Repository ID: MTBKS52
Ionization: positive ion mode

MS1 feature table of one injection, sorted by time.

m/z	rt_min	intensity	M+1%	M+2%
561.512	16.94	4.5e1	-	-
494.467	16.94	3.7e1	-	-
714.680	16.94	3.7e1	-	-
770.848	16.94	3.3e1	-	-
421.327	16.94	2.6e1	-	-
464.422	16.94	1.9e1	-	-
679.578	16.94	1.6e1	-	-
541.439	16.94	1.5e1	-	-
265.960	16.95	7.3e1	-	-
623.617	16.95	6.1e1	-	-
642.585	16.95	5.2e1	-	-
680.694	16.95	4.8e1	-	-
670.613	16.95	4.3e1	-	-
443.331	16.95	4.2e1	-	-
525.525	16.95	4.1e1	-	-
469.921	16.95	3.6e1	-	-
689.683	16.95	3.2e1	-	-
304.974	16.95	1.8e1	-	-
362.929	16.95	5.7e1	-	-
551.534	16.95	5.0e1	-	-
672.622	16.95	4.9e1	-	-
629.562	16.95	3.7e1	-	-
707.716	16.95	2.6e1	-	-
492.463	16.95	2.4e1	-	-
186.148	16.95	2.4e1	-	-
740.715	16.95	2.2e1	-	-
598.826	16.95	1.7e1	-	-
762.789	16.95	1.5e1	-	-
593.574	16.96	5.8e1	-	-
545.471	16.96	2.9e1	-	-
728.690	16.96	2.6e1	-	-
838.838	16.96	1.7e1	-	-
589.546	16.97	4.8e1	-	-
655.595	16.97	2.1e1	-	-
149.935	16.97	2.1e1	-	-
683.622	16.97	2.0e1	-	-
481.458	16.97	1.6e1	-	-
470.474	16.97	1.5e1	-	-
616.582	16.98	7.2e1	-	-
612.632	16.98	2.4e1	-	-
486.499	16.98	2.0e1	-	-
493.448	16.98	1.9e1	-	-
642.596	16.99	4.4e1	-	-
482.474	16.99	3.4e1	-	-
696.632	16.99	2.8e1	-	-
583.593	17.00	5.2e1	-	-
374.310	17.00	3.3e1	-	-
566.894	17.01	4.7e1	-	-
267.179	17.01	3.7e1	-	-
175.146	17.01	3.1e1	-	-
681.712	17.01	2.2e1	-	-
284.184	17.01	6.1e1	-	-
229.203	17.01	4.7e1	-	-
240.236	17.01	3.7e1	-	-
103.957	17.01	2.4e1	-	-
248.161	17.01	2.1e1	-	-
487.361	17.02	5.5e1	-	-
537.510	17.02	5.3e1	-	-
587.514	17.02	4.0e1	-	-
393.296	17.03	5.3e1	-	-
530.839	17.03	2.2e1	-	-
551.526	17.04	4.6e1	-	-
741.868	17.04	2.6e1	-	-
394.311	17.04	2.4e1	-	-
102.126	17.04	1.6e1	-	-
714.687	17.05	3.9e1	-	-
518.472	17.05	3.7e1	-	-
385.291	17.05	2.7e1	-	-
527.539	17.05	2.4e1	-	-
492.445	17.06	3.4e1	-	-
841.810	17.06	2.1e1	-	-
754.738	17.06	1.8e1	-	-
645.613	17.06	5.0e1	-	-
523.496	17.06	4.5e1	-	-
480.445	17.06	3.7e1	-	-
877.846	17.06	1.8e1	-	-
456.452	17.06	1.6e1	-	-
565.539	17.07	6.9e1	-	-
637.643	17.07	5.8e1	-	-
494.467	17.07	3.9e1	-	-
693.705	17.07	3.8e1	-	-
326.878	17.07	3.5e1	-	-
519.461	17.07	3.1e1	-	-
703.693	17.07	3.0e1	-	-
449.372	17.07	2.2e1	-	-
600.543	17.08	7.2e1	-	-
686.658	17.08	5.6e1	-	-
573.507	17.08	4.9e1	-	-
506.473	17.08	4.3e1	-	-
401.938	17.08	3.3e1	-	-
740.698	17.08	2.7e1	-	-
468.452	17.08	2.2e1	-	-
473.358	17.08	1.8e1	-	-
603.550	17.09	6.0e1	-	-
533.472	17.09	3.7e1	-	-
669.624	17.09	2.6e1	-	-
530.833	17.09	2.4e1	-	-
457.335	17.09	2.3e1	-	-
745.735	17.09	1.6e1	-	-
583.595	17.10	6.3e1	-	-
